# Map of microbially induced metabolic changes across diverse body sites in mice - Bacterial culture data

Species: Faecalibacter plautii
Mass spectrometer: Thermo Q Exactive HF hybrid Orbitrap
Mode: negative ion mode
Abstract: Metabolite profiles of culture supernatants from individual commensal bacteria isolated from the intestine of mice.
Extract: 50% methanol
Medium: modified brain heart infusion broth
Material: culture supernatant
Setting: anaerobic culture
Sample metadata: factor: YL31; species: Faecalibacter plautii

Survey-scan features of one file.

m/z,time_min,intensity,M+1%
208.984,3.70,3.3e4,-
379.134,3.70,3.0e4,-
251.950,3.70,2.5e4,-
318.937,3.70,2.1e4,-
325.125,3.70,2.0e4,-
388.125,3.70,1.9e4,-
318.108,3.70,1.8e4,-
245.092,3.70,1.8e4,-
436.131,3.70,1.8e4,-
341.014,3.70,1.6e4,-
89.028,3.70,1.5e4,-
148.991,3.70,1.2e4,-
182.045,3.70,1.1e4,-
236.092,3.71,1.1e5,11
241.057,3.71,6.0e4,10
100.926,3.71,4.5e4,-
279.012,3.71,2.1e4,-
364.980,3.71,2.1e4,-
210.981,3.71,1.5e4,-
294.976,3.71,1.3e4,-
214.963,3.71,1.2e4,-
296.955,3.72,5.8e4,12
155.034,3.72,5.5e4,-
188.981,3.72,1.9e4,-
231.043,3.72,1.8e4,-
366.978,3.72,1.2e4,-
150.991,3.73,8.0e4,-
306.093,3.73,4.0e4,10
314.055,3.73,1.7e4,-
248.923,3.73,1.6e4,-
89.017,3.73,1.6e4,-
151.041,3.73,1.5e4,-
151.010,3.73,1.5e4,-
158.900,3.75,1.1e5,-
119.036,3.75,1.8e4,-
153.032,3.75,1.7e4,-
187.002,3.75,1.5e4,-
398.101,3.75,1.5e4,-
151.038,3.75,1.4e4,-
367.149,3.75,1.4e4,-
